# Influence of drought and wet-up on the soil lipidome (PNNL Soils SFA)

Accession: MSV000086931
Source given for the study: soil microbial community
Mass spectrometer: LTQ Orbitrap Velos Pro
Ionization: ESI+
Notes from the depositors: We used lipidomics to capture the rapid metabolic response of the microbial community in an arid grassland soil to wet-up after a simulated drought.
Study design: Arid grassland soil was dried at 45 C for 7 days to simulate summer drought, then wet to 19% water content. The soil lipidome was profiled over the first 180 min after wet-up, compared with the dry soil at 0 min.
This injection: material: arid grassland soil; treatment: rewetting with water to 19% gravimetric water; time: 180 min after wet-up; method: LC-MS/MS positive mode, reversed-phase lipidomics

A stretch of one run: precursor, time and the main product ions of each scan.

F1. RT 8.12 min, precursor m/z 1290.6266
1272.994 100
1157.605 74
1259.007 54
943.679 53
1232.447 50
1273.807 47
1221.738 44
959.712 44
1099.614 43
591.528 42

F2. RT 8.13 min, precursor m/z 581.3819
525.180 100
393.086 29
337.023 14
469.117 13
389.195 7
457.258 3
513.321 3
239.047 3
373.200 3
295.109 2

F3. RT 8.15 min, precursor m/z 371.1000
266.999 100
355.069 87
285.009 79
281.051 13
149.045 7
339.037 5
268.978 4
299.060 2
296.319 1
339.190 1

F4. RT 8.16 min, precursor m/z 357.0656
357.067 100
301.143 24
268.995 23
287.006 17
245.080 10
266.998 7
267.998 5
285.009 5
286.009 4
341.036 2

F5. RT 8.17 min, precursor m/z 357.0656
301.074 100
269.025 43
339.261 23
268.069 8
287.020 8
267.043 7
341.113 6
329.203 5
270.005 4
284.967 4

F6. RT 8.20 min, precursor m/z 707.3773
639.279 100
689.456 36
605.330 20
651.316 18
571.297 16
619.358 15
583.251 13
567.247 12
581.305 8
555.256 8

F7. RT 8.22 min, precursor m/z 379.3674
361.281 100
362.306 19
320.310 18
343.337 13
319.235 11
323.320 10
333.323 8
351.210 6
277.262 5
269.330 5

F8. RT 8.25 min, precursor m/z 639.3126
583.248 100
527.186 30
582.245 20
526.183 14
639.310 14
394.089 8
395.091 6
293.138 5
393.085 4
279.122 4

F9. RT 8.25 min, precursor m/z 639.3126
583.277 100
582.396 26
571.284 15
621.469 10
581.342 8
555.255 7
499.261 4
513.206 4
527.238 4
569.216 3

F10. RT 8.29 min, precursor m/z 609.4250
551.319 100
591.451 25
533.374 12
465.284 10
496.372 8
541.372 6
590.504 4
573.469 3
483.360 3
478.396 2

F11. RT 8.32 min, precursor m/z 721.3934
653.284 100
703.480 68
581.317 57
619.379 40
665.362 34
597.313 25
637.365 20
513.229 15
702.640 14
585.310 14

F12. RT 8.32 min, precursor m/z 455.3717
455.375 100
363.325 48
95.085 21
381.336 20
335.331 20
109.101 20
345.315 19
135.117 17
121.101 13
149.132 13

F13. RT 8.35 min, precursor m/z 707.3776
639.289 100
689.464 44
605.350 23
651.323 20
583.336 16
619.398 16
571.272 15
567.332 12
581.266 10
594.548 7

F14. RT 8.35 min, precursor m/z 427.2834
303.072 100
409.268 59
359.162 26
371.138 18
357.171 13
391.236 9
381.340 5
367.227 4
408.651 3
285.159 3

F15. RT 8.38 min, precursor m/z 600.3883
582.467 100
515.226 96
565.396 67
583.404 55
497.299 52
409.199 28
477.293 23
532.368 23
459.289 19
564.698 17

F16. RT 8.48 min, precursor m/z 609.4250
551.336 100
591.441 23
465.312 9
541.391 5
496.421 5
590.663 4
533.331 4
573.413 3
552.021 2
553.349 2

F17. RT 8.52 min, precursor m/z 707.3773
639.258 100
689.482 48
605.307 25
651.352 20
619.300 19
571.251 18
688.750 16
594.466 15
583.290 13
567.305 12

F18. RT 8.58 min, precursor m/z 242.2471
224.056 100
225.215 53
214.170 24
207.182 17
213.061 16
116.019 15
199.934 15
182.070 14
239.190 12
171.044 12

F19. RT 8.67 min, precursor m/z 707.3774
639.262 100
689.474 63
571.308 39
605.355 21
651.333 20
594.509 19
583.280 16
619.375 14
567.312 14
463.389 11

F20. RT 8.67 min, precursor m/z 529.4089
511.370 100
437.390 89
455.394 49
381.349 23
399.305 4
473.332 3
363.364 3
512.076 3
438.066 3
472.382 2

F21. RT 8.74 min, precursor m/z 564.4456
497.372 100
496.381 77
546.378 63
529.448 58
547.388 56
441.310 29
495.506 22
478.513 14
428.247 12
440.397 10

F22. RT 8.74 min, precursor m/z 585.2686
293.138 100
585.268 45
359.184 30
277.106 15
279.122 15
333.169 10
501.210 8
392.214 8
275.127 5
347.185 5

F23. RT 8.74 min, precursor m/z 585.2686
567.395 100
517.320 39
499.324 31
293.046 29
359.193 26
566.492 25
516.356 23
501.256 13
549.345 11
461.288 9

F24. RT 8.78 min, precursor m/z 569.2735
551.415 100
501.358 92
513.299 68
481.358 31
293.118 29
483.436 26
550.424 25
359.218 24
500.385 23
499.383 17

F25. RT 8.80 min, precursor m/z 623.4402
565.330 100
605.340 42
623.438 19
479.301 17
555.352 8
510.377 7
547.381 6
587.395 5
567.306 4
499.129 3

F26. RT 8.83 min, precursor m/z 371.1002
266.999 100
355.069 86
285.009 73
315.159 18
281.051 12
247.096 9
259.096 9
149.045 6
147.080 5
299.062 4

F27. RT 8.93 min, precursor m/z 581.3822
377.195 100
389.195 78
581.386 67
513.321 41
355.190 35
359.184 34
307.154 34
289.143 30
373.201 30
305.138 27

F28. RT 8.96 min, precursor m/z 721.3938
653.303 100
703.514 51
619.440 39
581.319 29
665.330 23
585.336 14
597.288 14
637.406 12
569.357 12
702.718 11

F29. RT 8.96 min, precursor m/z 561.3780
177.022 100
144.984 15
543.414 10
251.057 9
493.341 5
487.380 4
367.323 2
117.037 2
505.339 2
542.453 1

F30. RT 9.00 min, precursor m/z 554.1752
486.306 100
485.334 46
536.357 19
535.309 15
430.292 15
418.265 12
361.146 9
362.218 9
429.280 9
484.469 8

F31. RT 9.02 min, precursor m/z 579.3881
511.315 100
561.421 99
493.358 24
369.246 19
455.253 16
560.726 13
443.263 13
509.362 10
425.284 9
387.222 9

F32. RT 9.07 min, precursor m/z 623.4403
565.412 100
605.398 39
564.774 13
479.303 7
555.331 6
510.398 6
547.279 3
604.748 3
587.413 3
606.379 3

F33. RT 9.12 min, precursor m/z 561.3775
176.974 100
144.954 16
543.373 14
251.005 9
493.315 6
487.360 3
505.229 3
542.441 2
117.047 2
525.492 1

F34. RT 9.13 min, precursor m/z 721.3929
653.308 100
703.475 51
619.333 47
585.269 30
581.271 28
637.298 20
665.397 17
569.253 16
597.373 11
702.616 10

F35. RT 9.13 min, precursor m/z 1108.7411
1090.804 100
661.426 91
643.356 46
799.487 26
943.697 20
1072.731 10
1039.634 10
1040.625 8
830.619 8
1064.861 7

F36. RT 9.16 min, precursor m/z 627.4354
569.375 100
609.411 55
591.425 7
559.372 6
571.407 4
610.376 3
525.307 2
599.448 2
481.354 2
567.499 2

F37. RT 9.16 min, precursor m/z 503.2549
133.032 100
485.388 28
369.137 13
187.016 8
486.302 6
484.380 5
435.322 5
467.382 5
447.119 5
243.121 4

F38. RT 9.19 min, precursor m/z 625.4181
607.357 100
567.408 72
569.265 30
557.441 21
499.327 12
566.589 11
589.417 9
555.366 7
579.379 6
501.325 6

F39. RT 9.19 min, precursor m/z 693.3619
675.530 100
625.395 97
605.383 86
637.397 30
674.582 28
624.731 20
635.499 19
569.293 19
567.348 15
657.534 11

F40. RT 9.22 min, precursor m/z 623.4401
565.418 100
605.381 31
564.766 14
555.316 7
479.297 6
587.479 4
579.450 4
547.384 3
563.485 3
606.357 3

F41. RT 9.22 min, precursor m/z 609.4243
353.236 100
295.194 19
323.225 11
423.252 8
359.186 8
577.349 5
405.185 5
279.200 4
131.001 4
109.101 4

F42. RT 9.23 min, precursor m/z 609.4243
551.363 100
591.471 42
353.253 9
541.396 8
590.530 7
577.508 4
573.469 4
553.351 4
483.425 4
592.496 3

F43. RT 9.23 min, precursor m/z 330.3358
312.276 100
330.332 86
74.099 45
294.330 9
274.136 8
272.223 7
313.152 7
288.190 6
300.285 3
271.285 3

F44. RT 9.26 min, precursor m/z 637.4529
561.388 100
579.380 24
493.330 18
619.497 11
425.315 5
569.437 5
303.147 4
581.311 3
427.315 3
511.440 3

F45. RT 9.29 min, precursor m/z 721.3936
653.247 100
703.473 51
619.336 41
585.287 29
581.260 28
665.317 18
637.363 16
597.283 15
702.567 11
569.317 11

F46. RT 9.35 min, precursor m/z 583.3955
566.435 100
567.357 56
565.551 37
516.337 33
499.301 16
482.344 15
548.431 12
515.372 11
380.291 11
481.351 9

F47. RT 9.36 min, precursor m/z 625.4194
607.404 100
567.334 43
557.356 18
589.500 13
569.321 10
597.301 8
512.409 7
501.329 7
526.397 6
579.373 6

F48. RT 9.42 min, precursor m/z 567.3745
375.215 100
357.205 22
285.148 18
341.210 12
359.221 12
443.278 9
303.159 8
291.159 8
345.205 7
135.116 7

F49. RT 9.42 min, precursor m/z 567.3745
499.361 100
443.283 31
431.229 24
549.396 22
498.572 15
375.226 13
523.406 9
359.227 8
341.236 7
548.647 6

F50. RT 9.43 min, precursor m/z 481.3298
413.246 100
357.234 21
463.385 21
345.232 11
273.128 11
289.134 7
411.295 6
425.314 4
341.272 3
395.284 2

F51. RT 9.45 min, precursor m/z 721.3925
653.396 100
703.511 63
619.351 49
581.328 25
585.308 19
665.323 19
702.696 18
637.398 16
597.325 15
513.239 10

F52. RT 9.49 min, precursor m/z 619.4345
493.357 100
495.325 88
551.327 63
601.388 32
563.325 26
347.180 21
415.256 17
549.387 11
343.198 7
583.404 4

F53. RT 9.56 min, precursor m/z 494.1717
240.232 100
258.243 18
466.388 15
195.137 9
290.148 6
240.268 5
109.101 5
123.117 5
289.142 4
151.148 3

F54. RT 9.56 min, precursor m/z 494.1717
476.430 100
240.210 35
466.458 20
477.401 20
475.474 18
426.322 13
438.371 9
459.482 8
458.387 8
449.470 6

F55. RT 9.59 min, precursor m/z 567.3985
499.372 100
498.432 25
549.427 21
443.357 20
431.338 15
375.268 9
497.492 7
359.254 7
481.373 5
363.232 5

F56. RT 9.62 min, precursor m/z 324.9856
307.255 100
306.271 38
251.231 17
249.282 17
239.207 16
283.179 14
295.152 12
289.243 12
297.210 12
213.123 11

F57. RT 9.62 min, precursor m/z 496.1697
478.303 100
479.415 30
440.228 15
428.310 13
412.342 10
452.369 9
372.218 7
394.247 6
460.332 6
461.372 6

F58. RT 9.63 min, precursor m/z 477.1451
459.368 100
442.339 27
421.270 19
458.389 16
409.345 14
441.378 14
460.405 11
393.337 10
449.301 9
391.313 6

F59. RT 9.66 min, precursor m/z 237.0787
219.090 100
181.092 16
195.039 15
153.119 11
207.106 10
193.176 10
163.182 10
201.137 10
123.167 9
191.196 8

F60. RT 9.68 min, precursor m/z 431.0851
342.995 100
341.026 16
342.015 15
360.965 8
413.336 7
359.004 2
375.215 2
360.082 1
343.843 1
415.100 1
